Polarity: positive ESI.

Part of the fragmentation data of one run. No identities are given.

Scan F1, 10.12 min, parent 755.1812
82.0713|9
370.7571|11
749.9519|10
751.5157|10
752.5277|10
753.0265|31
753.2634|53
753.4377|9
753.5369|44
755.1812|100

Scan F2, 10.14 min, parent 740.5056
120.9811|9
217.1071|12
254.8486|9
267.1757|10
298.2162|10
437.2644|9
616.4757|9
736.9905|11
738.6060|10
740.5038|100

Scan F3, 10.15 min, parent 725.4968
495.2750|11
685.4344|100
686.3527|11
686.4419|64
687.4421|14
692.3372|15
706.4955|10
716.7891|13
723.0878|11
723.5360|13

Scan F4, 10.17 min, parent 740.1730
266.1755|13
379.7517|11
459.2049|14
471.9670|12
545.5054|11
736.5262|13
737.5267|16
737.9980|15
738.5201|18
740.1786|100

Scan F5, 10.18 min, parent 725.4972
117.0898|12
215.1455|13
230.9143|11
664.4622|12
685.4406|100
686.4331|40
687.4528|18
723.1104|12
723.7387|29
725.5055|62

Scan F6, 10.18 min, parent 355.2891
123.0338|93
142.0142|81
178.0765|63
190.8964|67
244.0233|58
332.0856|63
335.3410|58
353.1616|86
353.1927|100
353.3386|65

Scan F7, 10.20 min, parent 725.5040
119.0937|13
525.3354|13
586.9977|13
607.3894|20
685.4339|100
685.4931|14
686.4351|42
723.0728|13
723.4935|15
725.5041|28

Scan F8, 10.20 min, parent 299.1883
129.9828|5
130.9895|5
135.0809|7
148.9565|7
172.0967|8
230.9524|5
253.1766|5
283.1815|11
297.1696|6
299.1852|100

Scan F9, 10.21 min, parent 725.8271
123.0837|10
209.0793|10
663.4540|11
685.4350|74
686.4303|32
686.5029|14
723.0916|17
723.5212|16
724.1740|10
725.8356|100

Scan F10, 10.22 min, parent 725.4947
215.1561|14
237.0961|14
653.0266|14
664.4556|22
685.4382|100
685.5320|16
686.4383|56
723.4974|26
723.7047|20
725.4999|99

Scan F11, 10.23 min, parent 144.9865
121.9648|100
123.9644|4
131.9600|43

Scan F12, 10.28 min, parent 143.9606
114.9563|5
116.9695|4
121.9652|100
123.9669|4
131.9606|49

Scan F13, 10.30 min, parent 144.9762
103.9538|4
121.9644|100
123.9630|6
131.9607|54
132.9585|4

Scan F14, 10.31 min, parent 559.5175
148.9285|8
148.9828|7
267.1477|7
281.3024|15
283.1734|8
295.1165|9
387.1656|7
435.0835|6
557.4026|9
559.5135|100

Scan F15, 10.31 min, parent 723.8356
184.8813|25
267.1737|29
325.2132|31
345.2421|35
356.9257|25
620.6884|27
679.4736|36
685.4315|100
686.4370|44
720.8108|27

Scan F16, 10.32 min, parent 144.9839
103.9559|3
121.9643|100
123.9622|5
131.9605|42
144.9806|43

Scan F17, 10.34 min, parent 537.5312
282.2802|100
283.2848|8
300.3206|8
318.7974|11
336.7981|14
426.8019|10
489.8039|11
495.3192|8
535.3185|8
537.5388|61

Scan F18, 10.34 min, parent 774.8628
238.1633|13
261.1316|11
271.1232|14
298.8818|14
380.2098|11
467.2732|14
467.3073|16
640.4264|15
771.6127|11
774.8572|100

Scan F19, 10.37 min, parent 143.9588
103.9554|3
121.9654|100
131.9619|53
132.9682|3

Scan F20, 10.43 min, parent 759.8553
233.1706|12
237.1567|12
314.1818|10
348.1635|10
382.2607|12
459.2944|10
548.3527|11
583.3282|11
756.2057|10
759.8508|100

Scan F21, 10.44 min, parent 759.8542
101.0675|14
131.0032|9
173.0831|10
363.9149|10
486.6627|12
513.3403|13
554.3807|9
755.6355|12
756.0229|12
759.8554|100

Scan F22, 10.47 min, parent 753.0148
247.8344|27
257.1644|37
281.8406|28
305.8731|47
709.4916|33
709.9758|43
749.1589|29
750.1872|38
751.2185|28
753.0149|100

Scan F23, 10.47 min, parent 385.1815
123.0449|100
148.9321|78
156.1426|93
170.9812|82
179.1030|85
213.1105|100
255.0500|96
340.0067|96
383.1634|85
383.2048|82

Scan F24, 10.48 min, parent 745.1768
80.9456|14
81.0278|11
87.0419|14
157.1192|11
166.1275|10
305.8750|17
741.4261|11
743.2020|11
743.5972|13
745.1792|100

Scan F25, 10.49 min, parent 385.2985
129.9857|8
169.0441|8
196.9757|9
282.7444|8
318.1010|8
382.3130|11
383.1657|11
383.2758|9
383.3166|14
385.2956|100

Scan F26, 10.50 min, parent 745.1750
99.0805|15
255.1155|8
325.2396|8
351.2263|9
671.4784|10
676.7190|6
742.4164|7
742.7515|10
743.5123|17
745.1744|100
